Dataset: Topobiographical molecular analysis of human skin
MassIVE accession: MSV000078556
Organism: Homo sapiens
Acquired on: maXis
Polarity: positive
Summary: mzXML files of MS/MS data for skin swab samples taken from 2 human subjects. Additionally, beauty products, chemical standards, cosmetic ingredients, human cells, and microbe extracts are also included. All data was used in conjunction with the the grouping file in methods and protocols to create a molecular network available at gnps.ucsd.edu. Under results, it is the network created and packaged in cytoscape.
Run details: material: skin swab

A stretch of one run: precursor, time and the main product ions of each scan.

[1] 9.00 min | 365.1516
Mz 139.9169; i 1.000
Mz 107.9652; i 0.952
Mz 145.9612; i 0.952

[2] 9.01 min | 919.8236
Mz 677.9738; i 1.000
Mz 789.9861; i 0.853
Mz 917.7728; i 0.598
Mz 342.9188; i 0.541
Mz 603.5355; i 0.524
Mz 565.9656; i 0.443
Mz 259.9356; i 0.377
Mz 433.9341; i 0.377
Mz 250.9099; i 0.344
Mz 917.9818; i 0.344
Mz 233.1733; i 0.312
Mz 258.9591; i 0.295
Mz 453.9481; i 0.295
Mz 339.9440; i 0.287

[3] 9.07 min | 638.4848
Mz 635.4933; i 1.000
Mz 635.9918; i 0.407
Mz 626.9804; i 0.381
Mz 636.4866; i 0.310
Mz 173.1512; i 0.172
Mz 117.0908; i 0.164
Mz 628.4845; i 0.116
Mz 629.9557; i 0.116
Mz 290.2211; i 0.108
Mz 174.1577; i 0.104
Mz 463.3555; i 0.097
Mz 231.1952; i 0.093
Mz 185.1271; i 0.086
Mz 298.7263; i 0.086

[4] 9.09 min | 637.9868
Mz 635.4910; i 1.000
Mz 635.9925; i 0.740
Mz 626.9753; i 0.208
Mz 627.4763; i 0.182
Mz 173.1544; i 0.174
Mz 627.9677; i 0.096
Mz 629.4498; i 0.096
Mz 233.1704; i 0.094
Mz 115.1151; i 0.078
Mz 301.7197; i 0.076
Mz 502.5654; i 0.076
Mz 626.8837; i 0.076
Mz 214.1664; i 0.070
Mz 270.2182; i 0.070

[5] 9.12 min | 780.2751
Mz 777.9219; i 1.000
Mz 778.2568; i 0.785
Mz 778.5916; i 0.685
Mz 173.1521; i 0.404
Mz 115.1105; i 0.222
Mz 117.0901; i 0.207
Mz 772.2556; i 0.152
Mz 772.5673; i 0.148
Mz 255.1531; i 0.137
Mz 175.1308; i 0.130
Mz 174.1616; i 0.122
Mz 231.1976; i 0.122
Mz 774.2263; i 0.104
Mz 289.2407; i 0.100

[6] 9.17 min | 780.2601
Mz 778.5894; i 1.000
Mz 778.2573; i 0.987
Mz 777.9176; i 0.665
Mz 173.1550; i 0.421
Mz 233.1694; i 0.293
Mz 115.1101; i 0.260
Mz 117.0914; i 0.211
Mz 231.1947; i 0.190
Mz 774.8964; i 0.182
Mz 772.5807; i 0.161
Mz 598.4520; i 0.157
Mz 365.2950; i 0.153
Mz 174.1592; i 0.145
Mz 291.2212; i 0.145

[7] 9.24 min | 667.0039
Mz 664.5082; i 1.000
Mz 665.0146; i 0.703
Mz 173.1553; i 0.258
Mz 115.1104; i 0.189
Mz 233.1773; i 0.156
Mz 664.5919; i 0.123
Mz 649.6623; i 0.120
Mz 656.0056; i 0.111
Mz 347.2979; i 0.078
Mz 241.1951; i 0.075
Mz 619.4244; i 0.075
Mz 657.5195; i 0.075
Mz 212.1745; i 0.072
Mz 251.1737; i 0.072

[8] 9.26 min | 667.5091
Mz 664.5048; i 1.000
Mz 665.0101; i 0.670
Mz 665.5198; i 0.384
Mz 173.1513; i 0.240
Mz 369.2688; i 0.190
Mz 233.1702; i 0.140
Mz 175.1324; i 0.120
Mz 327.7549; i 0.120
Mz 298.7422; i 0.112
Mz 115.0775; i 0.103
Mz 502.3827; i 0.103
Mz 115.1115; i 0.099
Mz 117.0908; i 0.099
Mz 185.1297; i 0.099

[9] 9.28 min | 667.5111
Mz 665.0091; i 1.000
Mz 664.5056; i 0.654
Mz 665.5109; i 0.518
Mz 666.0083; i 0.241
Mz 655.9957; i 0.216
Mz 656.5018; i 0.158
Mz 656.9928; i 0.158
Mz 173.1525; i 0.155
Mz 658.4774; i 0.116
Mz 659.4644; i 0.097
Mz 115.1101; i 0.083
Mz 371.2507; i 0.078
Mz 664.3741; i 0.078
Mz 242.1998; i 0.072

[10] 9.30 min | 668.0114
Mz 665.0140; i 1.000
Mz 664.5119; i 0.959
Mz 665.5128; i 0.737
Mz 648.6684; i 0.351
Mz 173.1531; i 0.345
Mz 115.1103; i 0.247
Mz 666.0158; i 0.211
Mz 227.1991; i 0.191
Mz 233.1750; i 0.186
Mz 648.7130; i 0.186
Mz 655.9810; i 0.180
Mz 250.2044; i 0.160
Mz 649.6712; i 0.155
Mz 418.9924; i 0.139

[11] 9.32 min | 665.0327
Mz 657.0034; i 1.000
Mz 173.1521; i 0.817
Mz 655.9971; i 0.783
Mz 648.6545; i 0.767
Mz 175.1313; i 0.650
Mz 227.2012; i 0.633
Mz 649.6650; i 0.617
Mz 116.1164; i 0.600
Mz 662.0236; i 0.517
Mz 115.1095; i 0.500
Mz 386.8135; i 0.500
Mz 660.9805; i 0.450
Mz 205.1131; i 0.417
Mz 268.0436; i 0.417

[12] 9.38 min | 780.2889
Mz 778.5881; i 1.000
Mz 778.2567; i 0.958
Mz 777.9219; i 0.623
Mz 173.1527; i 0.251
Mz 233.1731; i 0.206
Mz 175.1314; i 0.197
Mz 231.1964; i 0.175
Mz 117.0910; i 0.141
Mz 185.1370; i 0.138
Mz 291.2215; i 0.121
Mz 327.7636; i 0.115
Mz 773.5854; i 0.113
Mz 118.0958; i 0.099
Mz 115.1111; i 0.096

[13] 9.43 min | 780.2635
Mz 778.2548; i 1.000
Mz 778.5902; i 0.679
Mz 777.9204; i 0.599
Mz 173.1529; i 0.436
Mz 175.1319; i 0.211
Mz 115.1106; i 0.173
Mz 185.1351; i 0.170
Mz 233.1723; i 0.160
Mz 289.2334; i 0.155
Mz 117.0896; i 0.135
Mz 234.1822; i 0.135
Mz 371.2441; i 0.113
Mz 772.5789; i 0.113
Mz 214.1553; i 0.108

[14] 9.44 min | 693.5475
Mz 691.7569; i 1.000
Mz 691.5104; i 0.728
Mz 175.1321; i 0.507
Mz 233.1718; i 0.478
Mz 692.0084; i 0.382
Mz 405.3139; i 0.368
Mz 679.4579; i 0.353
Mz 690.0221; i 0.331
Mz 389.2558; i 0.323
Mz 687.7535; i 0.323
Mz 690.2768; i 0.301
Mz 690.5495; i 0.301
Mz 429.2774; i 0.294
Mz 231.1940; i 0.287

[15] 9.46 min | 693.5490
Mz 691.5098; i 1.000
Mz 691.7580; i 0.696
Mz 687.2560; i 0.629
Mz 233.1794; i 0.496
Mz 115.1116; i 0.474
Mz 691.2562; i 0.467
Mz 692.0057; i 0.437
Mz 689.2519; i 0.393
Mz 689.5645; i 0.363
Mz 687.5072; i 0.355
Mz 467.3113; i 0.348
Mz 685.7497; i 0.341
Mz 157.1252; i 0.333
Mz 447.2961; i 0.333

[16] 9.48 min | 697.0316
Mz 694.0323; i 1.000
Mz 694.5372; i 0.844
Mz 693.5341; i 0.657
Mz 685.5206; i 0.235
Mz 174.1551; i 0.183
Mz 686.0138; i 0.183
Mz 117.0917; i 0.174
Mz 695.0317; i 0.170
Mz 685.0104; i 0.165
Mz 687.4849; i 0.144
Mz 115.0742; i 0.135
Mz 115.1130; i 0.130
Mz 173.1525; i 0.130
Mz 454.9631; i 0.126

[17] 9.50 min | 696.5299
Mz 693.5295; i 1.000
Mz 694.0309; i 0.857
Mz 694.5283; i 0.585
Mz 173.1510; i 0.230
Mz 117.0908; i 0.170
Mz 115.1133; i 0.145
Mz 693.7463; i 0.140
Mz 686.0234; i 0.134
Mz 685.0232; i 0.125
Mz 687.5072; i 0.109
Mz 447.2862; i 0.100
Mz 688.4952; i 0.096
Mz 693.2621; i 0.087
Mz 313.2026; i 0.083

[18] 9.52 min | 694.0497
Mz 691.5075; i 1.000
Mz 691.2553; i 0.537
Mz 175.1319; i 0.457
Mz 691.7520; i 0.433
Mz 687.9979; i 0.408
Mz 692.0115; i 0.408
Mz 117.0916; i 0.372
Mz 690.7606; i 0.372
Mz 233.1778; i 0.360
Mz 692.4886; i 0.360
Mz 692.0513; i 0.293
Mz 231.1953; i 0.281
Mz 291.2214; i 0.274
Mz 496.8169; i 0.250

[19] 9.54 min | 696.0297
Mz 693.5272; i 1.000
Mz 694.0342; i 0.800
Mz 694.5240; i 0.388
Mz 693.0391; i 0.229
Mz 291.2146; i 0.216
Mz 685.5266; i 0.216
Mz 689.4869; i 0.216
Mz 380.2520; i 0.208
Mz 679.4603; i 0.175
Mz 621.4242; i 0.143
Mz 685.0265; i 0.143
Mz 692.7339; i 0.139
Mz 235.1693; i 0.135
Mz 693.3398; i 0.131

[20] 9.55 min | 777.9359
Mz 233.1733; i 1.000
Mz 117.0901; i 0.899
Mz 173.1530; i 0.817
Mz 231.1940; i 0.478
Mz 115.1103; i 0.446
Mz 772.9034; i 0.365
Mz 772.2391; i 0.346
Mz 234.1731; i 0.308
Mz 774.5702; i 0.302
Mz 174.1603; i 0.289
Mz 175.1323; i 0.283
Mz 289.2312; i 0.270
Mz 292.3020; i 0.264
Mz 775.5692; i 0.239

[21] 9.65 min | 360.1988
Mz 163.0753; i 1.000
Mz 105.0341; i 0.315
Mz 107.9659; i 0.115
Mz 164.0792; i 0.097
Mz 226.9511; i 0.079
Mz 123.0842; i 0.049
Mz 192.0839; i 0.049
Mz 165.0856; i 0.047
Mz 206.9653; i 0.045
Mz 107.9818; i 0.043
Mz 192.9445; i 0.043
Mz 221.1554; i 0.043
Mz 224.8816; i 0.043
Mz 232.0818; i 0.043

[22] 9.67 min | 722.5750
Mz 720.2106; i 1.000
Mz 706.5033; i 0.909
Mz 233.1734; i 0.841
Mz 720.7768; i 0.795
Mz 295.2512; i 0.682
Mz 718.5995; i 0.682
Mz 714.5415; i 0.659
Mz 719.5813; i 0.614
Mz 108.0859; i 0.591
Mz 173.1533; i 0.591
Mz 175.1345; i 0.591
Mz 232.1908; i 0.591
Mz 124.0832; i 0.568
Mz 159.1397; i 0.568

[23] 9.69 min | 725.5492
Mz 723.0568; i 1.000
Mz 722.5508; i 0.712
Mz 723.5641; i 0.448
Mz 117.0910; i 0.220
Mz 721.7698; i 0.184
Mz 722.3290; i 0.180
Mz 295.2623; i 0.160
Mz 603.4116; i 0.152
Mz 714.0509; i 0.152
Mz 115.1115; i 0.148
Mz 714.5366; i 0.140
Mz 310.2784; i 0.124
Mz 715.0486; i 0.124
Mz 722.7443; i 0.120

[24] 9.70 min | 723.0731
Mz 721.3166; i 1.000
Mz 117.0907; i 0.438
Mz 233.1764; i 0.431
Mz 115.1131; i 0.384
Mz 721.0444; i 0.346
Mz 716.2617; i 0.308
Mz 173.1532; i 0.300
Mz 721.5242; i 0.285
Mz 298.7366; i 0.277
Mz 714.0395; i 0.277
Mz 714.5325; i 0.269
Mz 720.6275; i 0.223
Mz 716.5117; i 0.215
Mz 705.4938; i 0.208

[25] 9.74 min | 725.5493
Mz 722.5528; i 1.000
Mz 723.0583; i 0.704
Mz 723.5527; i 0.557
Mz 173.1530; i 0.174
Mz 231.1945; i 0.150
Mz 714.0338; i 0.146
Mz 115.1112; i 0.134
Mz 174.1551; i 0.126
Mz 117.0860; i 0.115
Mz 714.5312; i 0.115
Mz 721.9929; i 0.115
Mz 309.2824; i 0.107
Mz 175.1305; i 0.099
Mz 476.3441; i 0.099

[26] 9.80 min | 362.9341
Mz 163.0735; i 1.000
Mz 164.0780; i 0.815
Mz 105.0334; i 0.754
Mz 226.9500; i 0.492
Mz 107.9670; i 0.385
Mz 313.9837; i 0.385
Mz 158.9638; i 0.369
Mz 289.0027; i 0.354
Mz 360.1184; i 0.354
Mz 360.3524; i 0.338
Mz 360.0505; i 0.292

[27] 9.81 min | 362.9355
Mz 105.0321; i 1.000
Mz 163.0746; i 0.870
Mz 226.9502; i 0.594
Mz 158.9665; i 0.507
Mz 107.9692; i 0.348
Mz 123.9413; i 0.275
Mz 197.9247; i 0.275
Mz 226.9849; i 0.275
Mz 164.0780; i 0.232
Mz 319.2907; i 0.217

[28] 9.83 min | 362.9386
Mz 158.9627; i 1.000
Mz 163.0750; i 0.992
Mz 105.0345; i 0.400
Mz 164.0818; i 0.375
Mz 279.0920; i 0.192
Mz 107.9673; i 0.175
Mz 198.2300; i 0.167
Mz 228.9455; i 0.167
Mz 319.2695; i 0.167
Mz 106.0382; i 0.158
Mz 226.9505; i 0.158
Mz 243.1006; i 0.142

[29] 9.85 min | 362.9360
Mz 163.0737; i 1.000
Mz 158.9618; i 0.641
Mz 105.0292; i 0.456
Mz 129.9829; i 0.301
Mz 226.9546; i 0.233
Mz 159.9685; i 0.214
Mz 99.1185; i 0.194
Mz 164.0807; i 0.184

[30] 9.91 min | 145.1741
Mz 100.1117; i 1.000
Mz 121.9660; i 0.232
Mz 103.9554; i 0.197
Mz 123.9646; i 0.141
Mz 131.9601; i 0.129
Mz 101.1158; i 0.106
Mz 116.9714; i 0.094
Mz 124.9616; i 0.085
Mz 128.1452; i 0.065
Mz 115.9634; i 0.062
Mz 98.9622; i 0.059
Mz 99.9674; i 0.056
Mz 129.0167; i 0.056
Mz 133.9613; i 0.056
